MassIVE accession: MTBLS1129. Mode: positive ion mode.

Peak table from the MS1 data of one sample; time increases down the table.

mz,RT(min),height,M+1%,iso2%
158.153,0.69,4.9e3,-,-
288.962,0.69,4.2e3,-,-
320.029,0.69,3.5e3,-,-
257.059,0.69,3.4e3,-,-
267.039,0.69,3.4e3,-,-
296.030,0.69,3.1e3,-,-
185.116,0.69,3.1e3,-,-
241.156,0.70,1.3e4,13,-
223.032,0.70,1.2e4,-,-
250.093,0.70,1.1e4,-,-
290.136,0.70,4.1e3,-,-
84.044,0.70,4.0e3,-,-
198.024,0.70,3.9e3,-,-
202.517,0.70,8.3e3,-,-
345.028,0.71,3.1e3,38,-
112.978,0.72,4.0e3,-,-
128.951,0.73,1.9e4,-,-
404.015,0.73,5.9e3,-,-
279.092,0.73,5.8e3,-,-
255.945,0.73,5.5e3,-,-
218.977,0.73,5.0e3,-,-
258.943,0.73,3.2e3,-,-
139.987,0.74,4.8e3,-,-
232.927,0.74,3.7e3,-,-
249.152,0.75,1.2e4,-,-
290.945,0.76,5.0e3,-,-
184.003,0.76,3.5e3,-,-
257.979,0.76,3.7e3,-,-
255.942,0.77,5.6e3,-,-
203.033,0.77,5.9e3,-,-
208.946,0.78,3.2e3,-,-
279.092,0.79,5.8e3,-,-
188.037,0.79,3.4e3,-,-
272.936,0.79,3.2e3,-,-
185.560,0.79,3.2e3,-,-
236.070,0.81,1.9e4,-,-
273.955,0.81,7.9e3,-,-
218.151,0.81,6.9e3,-,-
220.023,0.81,3.8e3,-,-
257.975,0.82,4.1e3,-,-
181.025,0.82,7.8e3,-,-
196.986,0.82,4.2e3,-,-
162.007,0.82,3.7e3,-,-
203.008,0.83,1.4e4,-,-
135.030,0.83,4.6e3,-,-
386.045,0.83,4.5e3,22,-
309.999,0.83,4.1e3,-,-
364.064,0.83,1.4e4,13,-
402.010,0.83,5.5e3,-,-
291.988,0.83,5.4e3,-,-
218.977,0.83,4.4e3,-,-
162.529,0.84,8.7e3,13,-
380.999,0.84,3.9e3,-,-
113.034,0.84,1.8e4,-,-
171.535,0.84,1.4e4,-,-
258.097,0.84,5.2e3,-,-
210.020,0.84,4.1e3,-,-
380.993,0.84,4.0e3,-,-
264.051,0.84,3.5e3,-,-
313.049,0.85,8.2e3,25,20
346.019,0.85,5.8e3,-,-
330.036,0.85,4.9e3,-,-
347.038,0.85,4.9e3,-,-
192.008,0.85,4.8e3,-,-
210.018,0.85,3.8e3,-,-
412.982,0.85,3.1e3,-,-
464.097,0.86,4.8e3,24,-
283.024,0.86,9.5e3,-,-
250.054,0.86,3.5e3,-,-
118.065,0.87,7.9e3,-,-
317.998,0.87,7.5e3,14,-
401.100,0.87,5.4e3,-,-
349.985,0.87,4.5e3,-,-
121.064,0.87,7.6e3,-,-
241.156,0.87,5.3e3,18,-
220.026,0.87,5.3e3,-,-
134.117,0.88,5.8e3,-,-
324.076,0.90,4.0e3,-,-
424.102,0.90,3.6e3,-,-
170.012,0.90,3.2e3,-,-
173.029,0.91,1.5e4,18,-
252.168,0.91,7.1e3,16,-
344.058,0.91,5.4e3,-,-
207.018,0.91,3.9e3,-,-
247.048,0.92,1.6e4,-,-
272.960,0.92,8.3e3,-,-
331.002,0.92,6.4e3,36,-
389.042,0.92,5.6e3,18,-
360.024,0.92,3.8e3,-,-
382.966,0.92,3.4e3,-,-
184.028,0.92,3.3e3,-,-
180.517,0.92,3.3e3,-,-
189.522,0.92,3.1e3,-,-
203.028,0.92,8.7e3,-,-
202.038,0.92,7.1e3,-,-
322.076,0.92,5.8e3,-,-
205.997,0.92,5.1e3,-,-
204.981,0.92,4.8e3,-,-
132.102,0.93,2.0e4,8,-
86.097,0.93,1.7e4,6,-
216.053,0.93,1.4e4,-,-
236.073,0.94,1.8e4,-,-
249.152,0.95,1.2e4,-,-
270.131,0.95,6.1e3,16,-
236.073,0.97,1.9e4,-,-
118.122,0.97,4.9e3,-,-
218.977,0.97,3.6e3,-,-
257.979,0.97,4.9e3,-,-
409.199,0.97,4.4e3,48,-
232.927,0.97,4.1e3,-,-
218.980,0.97,3.5e3,-,-
233.115,0.97,3.5e3,-,-
279.096,0.98,6.9e3,-,-
232.029,0.99,3.6e3,-,-
229.087,1.00,3.4e3,-,-
403.103,1.00,3.1e3,-,-
301.143,1.00,1.2e4,12,-
319.153,1.00,1.0e4,-,-
234.065,1.00,8.8e3,-,-
399.111,1.00,6.7e3,-,-
275.090,1.00,6.3e3,-,-
364.139,1.00,4.8e3,-,-
286.030,1.00,3.8e3,-,-
347.148,1.01,1.3e4,20,-
432.235,1.01,1.1e4,20,-
470.184,1.01,7.3e3,-,-
200.077,1.01,7.2e3,-,-
233.046,1.01,7.2e3,-,-
300.007,1.01,7.1e3,-,-
198.940,1.02,1.8e4,-,-
77.038,1.02,1.5e4,-,-
276.067,1.02,1.4e4,-,-
88.021,1.02,1.3e4,-,-
151.034,1.02,1.0e4,-,-
220.875,1.02,1.0e4,-,-
280.096,1.02,1.0e4,-,-
91.054,1.02,9.8e3,-,-
101.950,1.02,4.5e3,-,-
132.902,1.02,3.4e3,-,-
302.037,1.02,3.1e3,-,-
385.125,1.03,5.0e3,-,-
279.092,1.04,7.2e3,-,-
174.149,1.04,6.6e3,-,-
651.104,1.04,1.9e4,28,13
635.135,1.04,9.4e3,28,-
338.041,1.04,4.3e3,-,-
267.059,1.04,3.1e3,-,-
327.056,1.05,1.6e4,20,-
318.067,1.05,1.5e4,37,-
337.041,1.05,1.3e4,40,-
355.074,1.05,1.2e4,-,-
130.049,1.05,1.1e4,-,-
298.571,1.05,1.1e4,28,-
538.127,1.05,7.4e3,26,14
334.043,1.05,6.0e3,35,-
319.067,1.05,5.3e3,34,-
412.987,1.05,4.5e3,30,-
409.083,1.05,4.0e3,20,-
328.055,1.05,3.1e3,-,-
217.707,1.05,7.5e3,26,-
353.017,1.05,5.7e3,34,-
394.015,1.05,4.1e3,-,-
269.566,1.05,4.0e3,-,-
241.156,1.06,5.6e3,-,-
241.153,1.07,5.2e3,-,-
218.974,1.07,4.0e3,-,-
236.999,1.09,3.8e3,-,-
189.007,1.11,9.8e3,-,-
182.985,1.12,4.3e3,-,-
130.967,1.13,1.5e4,-,-
231.907,1.13,4.3e3,-,-
96.961,1.14,3.2e3,-,-
185.023,1.14,6.1e3,-,-
271.151,1.14,5.3e3,-,-
195.961,1.15,5.0e3,-,-
218.977,1.16,4.3e3,-,-
236.995,1.16,4.1e3,-,-
255.010,1.16,3.7e3,-,-
136.930,1.17,3.1e3,-,-
137.970,1.18,3.2e3,-,-
216.086,1.18,3.1e3,-,-
218.151,1.19,1.0e4,-,-
279.910,1.19,3.2e3,-,-
159.968,1.20,1.1e4,-,-
255.942,1.20,9.3e3,-,-
185.115,1.20,5.7e3,-,-
241.153,1.20,4.2e3,-,-
257.975,1.20,6.5e3,-,-
236.999,1.22,4.2e3,-,-
257.979,1.22,6.5e3,-,-
255.945,1.23,8.7e3,-,-
272.933,1.24,5.0e3,-,-
279.096,1.24,5.6e3,-,-
289.927,1.24,4.1e3,-,-
290.086,1.26,2.4e4,-,-
231.904,1.26,4.5e3,-,-
218.977,1.26,4.9e3,-,-
130.015,1.26,3.7e3,-,-
185.023,1.27,6.0e3,-,-
231.907,1.27,5.4e3,-,-
